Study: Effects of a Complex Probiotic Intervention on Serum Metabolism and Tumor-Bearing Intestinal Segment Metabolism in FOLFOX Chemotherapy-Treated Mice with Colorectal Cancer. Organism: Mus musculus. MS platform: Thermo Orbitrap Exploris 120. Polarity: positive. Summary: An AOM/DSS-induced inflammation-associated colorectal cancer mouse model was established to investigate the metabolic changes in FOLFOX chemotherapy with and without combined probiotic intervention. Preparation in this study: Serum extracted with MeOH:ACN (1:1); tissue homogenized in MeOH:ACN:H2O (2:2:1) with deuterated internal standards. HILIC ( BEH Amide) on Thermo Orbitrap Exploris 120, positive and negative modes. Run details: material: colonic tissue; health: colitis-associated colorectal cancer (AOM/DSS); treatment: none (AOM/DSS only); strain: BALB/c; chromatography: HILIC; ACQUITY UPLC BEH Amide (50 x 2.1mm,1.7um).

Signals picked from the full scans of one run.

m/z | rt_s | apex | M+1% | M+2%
428.373 | 90 | 1.8e7 | 27 | 4
426.357 | 91 | 1.6e7 | 29 | -
265.154 | 93 | 2.4e6 | 15 | -
424.342 | 94 | 6.0e6 | 27 | -
74.096 | 95 | 1.6e7 | - | -
141.999 | 95 | 2.6e6 | - | -
400.341 | 96 | 5.7e7 | 25 | 4
74.096 | 97 | 1.6e7 | - | -
813.683 | 97 | 8.5e6 | 50 | 15
357.347 | 97 | 2.5e6 | 22 | -
811.668 | 97 | 9.4e6 | 51 | -
398.326 | 97 | 4.0e6 | 26 | -
705.590 | 99 | 7.4e6 | 43 | 10
372.310 | 101 | 7.4e6 | 23 | 3
731.605 | 103 | 1.2e7 | 43 | 11
102.128 | 103 | 8.6e6 | - | -
729.590 | 103 | 6.2e6 | 48 | -
329.316 | 103 | 5.3e6 | 20 | -
264.107 | 103 | 3.1e6 | 11 | -
88.112 | 103 | 3.8e6 | - | -
703.573 | 104 | 3.0e8 | 44 | 11
725.556 | 104 | 2.1e7 | 44 | 9
741.530 | 104 | 1.6e7 | 42 | 15
78.287 | 104 | 6.2e6 | - | -
717.590 | 104 | 2.1e6 | 44 | 11
701.559 | 105 | 2.2e7 | 45 | -
572.370 | 105 | 4.6e6 | 32 | 8
570.354 | 105 | 2.8e6 | 34 | -
520.376 | 105 | 2.3e6 | 27 | -
568.339 | 105 | 2.2e7 | 34 | -
74.096 | 105 | 1.6e7 | 5 | -
689.559 | 105 | 7.1e6 | 44 | 11
146.117 | 105 | 6.1e6 | 8 | -
508.375 | 105 | 5.4e6 | 26 | 6
155.174 | 105 | 4.5e6 | 7 | -
675.543 | 106 | 6.4e6 | 39 | 8
140.002 | 106 | 3.0e6 | - | -
147.091 | 106 | 2.0e6 | 9 | -
544.339 | 107 | 6.5e7 | 31 | -
506.360 | 107 | 3.8e7 | 30 | -
74.096 | 107 | 1.7e7 | 5 | -
88.112 | 107 | 5.1e6 | 6 | -
566.321 | 107 | 5.1e6 | 33 | -
582.295 | 107 | 4.3e6 | 32 | -
494.360 | 107 | 3.5e6 | 30 | -
528.342 | 107 | 2.1e6 | 30 | -
548.370 | 107 | 2.1e6 | - | -
608.464 | 107 | 2.1e6 | 31 | -
546.354 | 107 | 2.1e7 | 29 | -
524.371 | 107 | 1.4e7 | 29 | 5
102.127 | 107 | 8.7e6 | 7 | -
492.344 | 107 | 6.6e6 | 30 | -
165.051 | 107 | 6.6e6 | - | -
181.028 | 107 | 3.4e6 | 8 | -
231.170 | 108 | 9.9e6 | 12 | -
502.326 | 108 | 6.8e6 | 27 | -
504.344 | 108 | 6.4e6 | 28 | -
518.300 | 108 | 6.2e6 | 22 | 16
488.312 | 108 | 5.0e6 | 29 | -
606.449 | 108 | 3.9e6 | 38 | -
490.329 | 108 | 3.8e6 | 28 | -
530.324 | 108 | 2.2e6 | 28 | -
560.310 | 108 | 2.1e6 | 27 | -
480.344 | 109 | 2.4e8 | 26 | 5
522.354 | 109 | 5.4e7 | 28 | -
466.329 | 109 | 3.5e7 | 27 | 4
943.650 | 109 | 2.8e6 | - | -
464.312 | 109 | 2.1e8 | 26 | -
301.284 | 109 | 1.7e7 | 18 | -
486.295 | 109 | 1.1e7 | 26 | -
526.292 | 109 | 1.0e7 | 32 | -
904.589 | 109 | 9.8e6 | 50 | 18
927.619 | 109 | 6.9e6 | 49 | -
502.269 | 109 | 6.6e6 | 25 | -
580.433 | 109 | 5.6e6 | 31 | 5
112.050 | 109 | 2.9e6 | - | -
902.571 | 109 | 2.6e6 | 55 | -
600.401 | 109 | 2.4e6 | 34 | -
542.322 | 109 | 2.1e6 | 30 | -
520.339 | 110 | 8.7e7 | 29 | -
502.292 | 110 | 1.2e7 | 28 | -
578.417 | 110 | 1.1e7 | 34 | -
478.329 | 110 | 8.6e6 | 27 | -
518.323 | 110 | 7.6e6 | 26 | -
249.126 | 110 | 3.1e6 | 11 | -
496.339 | 111 | 1.2e8 | 28 | 5
462.297 | 111 | 2.1e7 | 26 | -
533.325 | 111 | 6.9e6 | 33 | 6
901.604 | 111 | 4.7e6 | - | -
576.402 | 111 | 3.4e6 | 37 | -
876.555 | 111 | 2.0e6 | 64 | -
504.308 | 111 | 2.0e6 | - | -
438.297 | 111 | 2.3e8 | 23 | 4
494.323 | 111 | 2.8e7 | 26 | -
875.587 | 111 | 9.9e6 | - | -
552.401 | 111 | 8.9e6 | 31 | -
480.310 | 111 | 5.5e6 | 27 | -
572.370 | 111 | 5.2e6 | 32 | -
592.469 | 111 | 3.9e6 | 38 | 13
574.386 | 111 | 2.8e6 | 31 | -
450.297 | 111 | 2.2e6 | 21 | -
550.386 | 112 | 4.7e7 | 31 | -
460.279 | 112 | 1.3e7 | 23 | -
452.313 | 112 | 1.2e7 | 22 | 4
538.386 | 112 | 1.1e7 | 32 | 5
568.339 | 112 | 1.1e7 | 35 | -
476.253 | 112 | 9.0e6 | 23 | -
102.127 | 112 | 8.4e6 | - | -
719.569 | 112 | 6.4e6 | 47 | -
482.324 | 112 | 4.6e6 | - | -
548.371 | 113 | 1.9e7 | 31 | -
436.282 | 113 | 5.3e6 | 23 | -
812.542 | 113 | 4.1e6 | 49 | 29
478.292 | 113 | 3.2e6 | - | -
836.542 | 113 | 3.0e6 | 51 | -
492.367 | 113 | 1.9e6 | - | -
524.369 | 113 | 7.1e8 | 29 | 5
546.353 | 113 | 4.1e7 | 30 | -
562.326 | 113 | 3.0e7 | 27 | 10
544.338 | 113 | 1.8e7 | 28 | -
1047.732 | 113 | 1.0e7 | - | -
721.584 | 113 | 6.5e6 | 40 | -
424.282 | 113 | 6.2e6 | 24 | -
536.370 | 113 | 5.6e6 | 27 | -
564.438 | 113 | 4.0e6 | 29 | -
470.383 | 113 | 4.0e6 | 33 | -
961.660 | 113 | 3.8e6 | 60 | -
582.424 | 113 | 3.1e6 | 35 | -
878.572 | 113 | 2.3e6 | 41 | -
522.354 | 114 | 2.4e8 | 29 | -
560.311 | 114 | 1.1e7 | 29 | -
1045.717 | 114 | 5.1e6 | 55 | -
464.336 | 114 | 2.5e6 | 35 | -
468.308 | 114 | 2.5e6 | - | -
510.355 | 115 | 3.3e7 | 27 | 5
88.112 | 115 | 4.6e6 | - | -
538.422 | 115 | 3.7e6 | 29 | -
410.266 | 115 | 3.1e6 | 24 | -
466.352 | 115 | 2.5e6 | - | -
468.368 | 115 | 2.2e6 | 26 | -
790.557 | 115 | 1.9e6 | 49 | -
520.339 | 115 | 4.1e7 | 30 | -
508.339 | 115 | 8.3e6 | 29 | -
536.407 | 115 | 3.8e6 | - | -
237.123 | 115 | 2.6e6 | - | -
496.338 | 116 | 1.4e9 | 26 | 5
137.045 | 116 | 1.0e8 | 5 | -
537.168 | 116 | 7.6e7 | 23 | 4
269.087 | 116 | 6.7e7 | 11 | 1
518.321 | 116 | 4.5e7 | 29 | -
534.295 | 116 | 3.6e7 | 26 | 8
991.670 | 116 | 3.0e7 | 55 | -
442.352 | 116 | 1.6e7 | 27 | -
444.368 | 116 | 9.6e6 | 30 | -
559.150 | 116 | 7.6e6 | 23 | -
575.124 | 116 | 7.3e6 | 24 | 11
534.391 | 116 | 4.9e6 | 28 | -
554.392 | 116 | 4.4e6 | 36 | -
786.402 | 116 | 2.4e6 | 38 | -
510.388 | 117 | 2.8e7 | 28 | 5
750.404 | 117 | 6.1e6 | 43 | -
977.654 | 117 | 4.4e6 | - | -
532.375 | 117 | 1.9e6 | 29 | -
508.375 | 117 | 3.0e8 | 29 | -
494.323 | 117 | 6.7e7 | 29 | -
482.324 | 117 | 6.2e7 | 26 | 4
530.357 | 117 | 9.4e6 | 31 | -
546.331 | 117 | 5.9e6 | 30 | -
748.388 | 117 | 5.0e6 | 35 | -
440.336 | 117 | 3.9e6 | 31 | -
504.306 | 117 | 2.7e6 | 27 | -
516.305 | 117 | 2.6e6 | 24 | -
975.638 | 117 | 2.3e6 | 62 | -
532.279 | 117 | 2.0e6 | - | -
307.043 | 118 | 4.7e7 | 10 | 7
480.308 | 118 | 3.9e7 | 27 | -
291.069 | 118 | 2.7e7 | - | -
506.360 | 118 | 2.2e7 | 26 | -
292.074 | 118 | 1.7e7 | 12 | -
502.290 | 118 | 2.6e6 | - | -
267.133 | 118 | 2.3e6 | 18 | -
416.336 | 119 | 2.4e7 | 25 | 4
217.154 | 119 | 4.9e6 | 11 | -
478.292 | 119 | 3.7e6 | 26 | -
482.359 | 119 | 2.7e8 | 27 | 5
454.292 | 119 | 4.0e7 | 23 | 4
468.308 | 119 | 2.3e7 | 23 | 4
504.342 | 119 | 1.2e7 | 24 | -
520.316 | 119 | 7.5e6 | 24 | 9
414.321 | 119 | 5.4e6 | 22 | -
476.274 | 119 | 2.7e6 | 22 | -
492.248 | 119 | 2.2e6 | - | -
722.373 | 119 | 2.2e6 | - | -
275.142 | 119 | 2.1e6 | 11 | -
480.344 | 120 | 3.4e7 | 26 | -
466.328 | 120 | 3.4e7 | 25 | -
468.344 | 120 | 1.6e7 | 25 | 4
349.096 | 120 | 3.0e6 | 17 | -
488.311 | 120 | 2.7e6 | 21 | -
452.277 | 121 | 7.1e6 | 25 | -
127.098 | 121 | 3.0e6 | 7 | -
440.313 | 122 | 2.1e7 | 24 | 4
454.328 | 122 | 1.4e7 | 24 | 4
74.096 | 122 | 1.0e7 | - | -
83.060 | 122 | 2.3e6 | - | -
240.102 | 122 | 2.3e6 | 16 | -
462.295 | 122 | 2.2e6 | 24 | -
386.290 | 122 | 2.1e6 | 25 | -
388.306 | 123 | 6.1e6 | 22 | -
349.096 | 127 | 2.6e6 | 15 | -
360.274 | 127 | 2.5e6 | 21 | -
111.055 | 129 | 2.5e6 | 5 | -
102.128 | 130 | 2.7e6 | - | -
271.074 | 130 | 2.0e6 | 11 | -
74.096 | 130 | 7.6e6 | - | -
88.112 | 130 | 3.5e6 | - | -
136.062 | 130 | 2.7e6 | - | -
203.139 | 132 | 3.5e6 | 9 | -
260.185 | 133 | 1.1e7 | 14 | 1
233.149 | 133 | 2.7e6 | 11 | -
111.055 | 133 | 2.4e6 | - | -
244.093 | 133 | 8.2e6 | 10 | 1
223.107 | 133 | 7.9e6 | 12 | -
112.050 | 133 | 5.2e6 | 5 | -
266.075 | 133 | 3.6e6 | 8 | -
487.178 | 133 | 2.9e6 | 21 | -
253.118 | 133 | 2.8e6 | 14 | -
282.049 | 133 | 2.4e6 | 8 | 7
332.243 | 134 | 2.4e6 | 19 | -
74.096 | 138 | 6.2e6 | - | -
130.097 | 139 | 5.6e6 | 5 | -
136.062 | 140 | 4.2e6 | - | -
246.169 | 141 | 9.2e7 | 13 | 1
159.055 | 141 | 4.8e6 | 9 | -
176.082 | 141 | 4.1e6 | 10 | -
233.149 | 141 | 2.2e6 | 11 | -
89.034 | 142 | 4.1e6 | 3 | -
83.060 | 143 | 2.1e6 | - | -
190.097 | 144 | 1.5e7 | 11 | -
173.071 | 144 | 9.7e6 | 11 | -
130.097 | 145 | 5.0e6 | 5 | -
304.212 | 145 | 4.1e6 | 16 | -
189.123 | 146 | 4.8e6 | 9 | -
140.002 | 146 | 3.2e6 | - | -
158.165 | 149 | 3.4e6 | 8 | -
203.139 | 149 | 2.9e6 | 10 | -
166.086 | 150 | 4.6e7 | 10 | -
120.081 | 150 | 5.8e6 | 8 | -
127.098 | 150 | 5.1e6 | 5 | 17
112.050 | 150 | 3.2e6 | - | -
284.099 | 150 | 8.7e6 | 10 | -
306.081 | 150 | 7.3e6 | 11 | -
152.057 | 150 | 6.8e6 | 5 | -
322.055 | 151 | 1.3e7 | 9 | 7
219.134 | 151 | 3.5e6 | 9 | -
232.154 | 152 | 4.4e8 | 12 | 1
294.145 | 152 | 2.6e6 | 12 | -
132.102 | 153 | 7.9e7 | 7 | -
86.096 | 153 | 1.5e7 | 5 | -
135.121 | 153 | 1.5e7 | 6 | -
175.119 | 153 | 4.2e6 | 6 | -
89.115 | 153 | 2.8e6 | 4 | -
142.134 | 153 | 2.6e6 | 7 | -
205.061 | 153 | 2.5e6 | - | -
112.050 | 153 | 2.3e6 | - | -
220.118 | 154 | 4.0e6 | 10 | -
176.139 | 155 | 6.1e6 | - | -
140.002 | 155 | 4.2e6 | - | -
244.177 | 155 | 2.3e6 | - | -
118.086 | 155 | 3.3e8 | 5 | -
235.165 | 155 | 3.1e7 | - | -
257.147 | 155 | 1.8e7 | - | -
156.042 | 155 | 1.2e7 | 6 | 7
127.143 | 155 | 7.1e6 | - | -
280.129 | 155 | 4.5e6 | 14 | -
221.186 | 157 | 4.5e7 | 11 | 1
104.107 | 157 | 6.8e8 | 0 | -
105.110 | 157 | 3.6e7 | 2 | -
207.207 | 157 | 3.5e6 | 10 | -
270.202 | 158 | 2.7e6 | 10 | -
183.062 | 159 | 1.2e7 | 5 | -
104.102 | 159 | 3.2e6 | - | -
276.180 | 163 | 2.7e6 | - | -
189.134 | 163 | 2.3e6 | 8 | -
150.058 | 164 | 1.6e7 | 7 | 4
218.138 | 165 | 3.6e8 | 11 | 1
142.035 | 165 | 2.6e6 | 3 | 13
138.055 | 165 | 2.6e6 | 6 | -
282.119 | 165 | 2.4e6 | 11 | -
165.051 | 165 | 1.6e7 | 10 | 15
181.028 | 165 | 7.1e6 | 7 | -
140.002 | 166 | 7.3e6 | 4 | -
124.024 | 166 | 3.1e6 | 3 | -
146.165 | 167 | 4.1e6 | 8 | -
127.098 | 167 | 4.0e6 | 6 | 9
215.139 | 168 | 2.3e6 | 12 | -
142.134 | 168 | 2.0e6 | 7 | -
175.119 | 168 | 6.5e6 | 6 | -
350.218 | 168 | 6.2e6 | 17 | -
158.165 | 168 | 5.4e6 | - | -
162.076 | 168 | 2.2e6 | 6 | -
251.036 | 169 | 2.1e7 | 4 | 8
501.065 | 169 | 1.8e7 | 12 | 17
626.080 | 169 | 1.1e7 | 16 | 23
128.018 | 169 | 6.7e6 | 3 | -
376.051 | 169 | 6.7e6 | 9 | 12
260.160 | 169 | 4.0e6 | 13 | -
143.048 | 169 | 2.5e6 | - | -
518.092 | 169 | 2.0e6 | 13 | 19
751.095 | 170 | 4.5e6 | 20 | 30
127.025 | 170 | 3.1e6 | - | -
876.109 | 170 | 2.2e6 | 31 | 42
387.036 | 170 | 3.5e6 | 33 | -
138.055 | 171 | 7.3e6 | 7 | -
120.048 | 171 | 2.1e6 | 6 | -
83.060 | 172 | 1.9e6 | 4 | -
72.081 | 172 | 5.8e6 | 6 | -
118.086 | 173 | 3.4e7 | 5 | 1
269.161 | 174 | 2.3e6 | 13 | -
137.071 | 174 | 5.2e6 | 8 | -
120.102 | 176 | 1.2e8 | 0 | -
102.091 | 176 | 1.4e7 | - | -
229.154 | 176 | 8.2e6 | 11 | -
121.105 | 176 | 6.5e6 | 2 | -
241.155 | 177 | 1.2e7 | 12 | -
204.122 | 178 | 1.3e9 | 10 | 1
116.070 | 178 | 6.8e7 | 5 | 1
205.121 | 178 | 5.8e6 | - | -
70.065 | 178 | 3.3e6 | 5 | -
262.165 | 179 | 8.8e6 | 10 | -
102.091 | 181 | 1.8e7 | 5 | -
278.952 | 181 | 3.1e6 | 16 | 27
242.079 | 181 | 2.3e6 | - | -
203.175 | 182 | 2.4e6 | - | -
218.943 | 182 | 2.2e6 | - | -
376.929 | 182 | 2.1e6 | 23 | 37
316.920 | 182 | 2.0e6 | - | -
176.875 | 182 | 1.0e8 | 1 | 22
136.940 | 182 | 9.2e7 | 2 | 15
234.917 | 182 | 4.9e7 | 4 | 23
94.929 | 182 | 3.6e7 | - | -
332.894 | 182 | 2.9e7 | 7 | 28
290.883 | 182 | 6.1e6 | 5 | 30
96.928 | 182 | 5.2e6 | - | -
372.829 | 182 | 4.6e6 | 6 | 39
430.871 | 182 | 4.3e6 | 9 | 39
330.819 | 182 | 3.3e6 | 5 | 37
470.806 | 182 | 2.8e6 | - | -
412.764 | 182 | 2.0e6 | 6 | 47
314.787 | 183 | 6.9e6 | 2 | 36
232.842 | 183 | 2.5e6 | - | -
84.911 | 184 | 3.1e6 | - | -
146.165 | 186 | 4.2e6 | - | -
116.070 | 186 | 2.1e6 | - | -
130.097 | 186 | 7.1e6 | 5 | -
83.060 | 186 | 2.1e6 | - | -
162.112 | 186 | 2.0e6 | 7 | -
248.149 | 187 | 1.2e8 | 12 | 1
188.176 | 187 | 3.3e6 | - | -
260.171 | 187 | 2.9e6 | 11 | 3
76.076 | 187 | 2.4e6 | - | -
85.132 | 188 | 6.5e6 | - | -
84.126 | 188 | 5.3e6 | - | -
76.076 | 189 | 2.8e7 | 4 | -
148.042 | 189 | 1.1e7 | 5 | 4
160.200 | 189 | 8.8e6 | 7 | -
151.144 | 189 | 2.1e6 | - | -
169.257 | 190 | 1.2e7 | 6 | -
190.107 | 190 | 3.9e6 | 8 | -
86.135 | 190 | 3.0e6 | 5 | -
168.251 | 190 | 3.0e6 | - | -
205.100 | 191 | 9.4e6 | 8 | -
166.086 | 191 | 2.9e6 | 9 | -
217.118 | 191 | 2.3e6 | 10 | -
160.097 | 192 | 2.0e6 | 8 | -
245.106 | 193 | 2.4e6 | 9 | 4
160.901 | 193 | 2.8e6 | - | -
176.128 | 194 | 2.5e7 | 8 | -
187.107 | 195 | 1.9e7 | 8 | -
126.102 | 195 | 6.8e6 | 7 | -
147.076 | 195 | 2.2e6 | - | -
83.060 | 195 | 2.1e6 | 5 | -
174.087 | 197 | 3.7e6 | 7 | -
90.055 | 198 | 3.4e7 | 3 | -
158.165 | 198 | 7.4e6 | - | -
417.245 | 198 | 6.9e6 | 18 | -
175.119 | 198 | 6.7e6 | 6 | -
132.066 | 198 | 3.3e6 | - | -
218.113 | 198 | 2.7e6 | - | -
90.055 | 198 | 2.9e7 | 4 | -
116.082 | 198 | 2.4e6 | - | -
232.165 | 198 | 2.1e6 | - | -
265.112 | 199 | 4.9e6 | 11 | 4
128.953 | 200 | 1.0e7 | 2 | -
132.076 | 200 | 5.7e8 | 4 | -
263.146 | 200 | 2.7e7 | 8 | -
154.059 | 200 | 2.5e7 | 4 | -
176.040 | 200 | 1.8e7 | 4 | -
216.033 | 200 | 5.9e6 | 5 | -
133.074 | 200 | 5.9e6 | 4 | -
